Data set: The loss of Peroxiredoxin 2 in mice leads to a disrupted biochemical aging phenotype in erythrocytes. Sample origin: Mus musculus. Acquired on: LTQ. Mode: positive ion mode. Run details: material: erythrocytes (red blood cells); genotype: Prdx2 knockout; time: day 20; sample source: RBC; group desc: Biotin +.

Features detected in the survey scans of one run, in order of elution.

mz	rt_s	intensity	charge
280.1	181	1.7e4	-
515.1	181	7.7e3	1
329.2	181	1.1e4	-
320.1	181	7.0e3	-
138.2	182	1.3e4	-
330.9	182	1.0e4	-
810.9	182	9.7e3	-
122.3	182	9.1e3	-
113.2	182	8.7e3	-
336.9	182	6.8e3	-
126.2	182	6.8e3	-
322.3	182	6.2e3	-
274.1	183	9.7e3	-
412.9	183	7.2e3	-
121.2	184	2.4e4	-
426.0	184	7.8e3	-
348.2	184	7.5e3	-
441.2	184	6.1e3	-
125.2	185	8.2e3	-
336.4	185	5.9e3	-
411.3	185	3.5e4	-
812.1	185	5.8e3	-
250.1	185	8.3e3	-
129.1	186	3.4e4	-
118.2	186	1.2e4	-
282.2	186	7.1e3	-
810.6	186	5.9e3	-
416.2	186	1.1e4	-
303.1	186	1.0e4	-
321.2	186	8.8e3	-
583.2	187	7.8e3	1
425.6	187	6.0e3	-
412.6	187	9.7e3	-
417.3	188	3.4e4	-
490.2	188	9.9e3	-
326.3	188	6.9e3	-
410.2	188	2.3e4	-
292.1	188	6.9e3	-
413.2	189	7.3e3	-
335.2	189	6.2e3	-
805.7	189	6.5e3	-
632.8	190	2.0e4	1
262.1	190	1.7e4	-
290.1	190	7.7e3	-
367.2	190	6.7e3	-
398.3	190	6.6e3	-
359.3	190	5.9e3	-
255.1	190	3.8e4	-
348.1	190	2.8e4	-
470.2	190	2.2e4	-
327.1	190	1.7e4	-
470.9	190	1.7e4	1
248.1	190	1.7e4	-
319.1	190	1.2e4	-
462.0	190	8.9e3	-
318.1	190	7.7e3	-
139.1	191	2.7e4	-
409.0	191	1.4e4	-
628.4	191	1.1e4	-
332.1	191	9.6e3	-
345.0	191	9.5e3	-
317.1	191	6.8e3	-
360.2	191	6.6e3	-
352.0	191	6.4e3	-
188.1	192	3.0e4	-
336.6	192	6.4e3	-
411.1	193	2.5e4	-
189.1	193	1.7e4	-
412.2	193	1.4e4	-
278.2	193	1.2e4	-
320.2	193	1.0e4	-
367.2	193	7.3e3	-
310.1	193	5.9e3	-
172.3	193	3.7e4	-
226.1	193	1.9e4	-
520.2	194	5.6e4	1
460.3	194	1.2e4	1
264.0	194	5.8e3	-
462.1	194	1.0e4	1
464.1	194	9.3e3	1
409.5	195	9.1e3	-
113.2	195	7.5e3	-
238.3	195	7.3e3	-
534.2	195	5.9e3	-
341.1	195	5.8e3	-
361.1	196	3.7e4	1
295.2	196	1.3e4	-
349.2	196	1.2e4	1
390.4	196	9.9e3	-
149.1	196	5.4e4	-
296.1	196	1.5e4	-
517.1	196	1.1e4	1
426.1	196	1.0e4	-
329.9	196	1.9e4	-
118.2	197	1.4e4	-
222.1	197	1.3e4	-
122.3	197	8.9e3	-
121.2	198	2.0e4	-
387.8	198	8.5e3	-
343.4	198	6.0e3	-
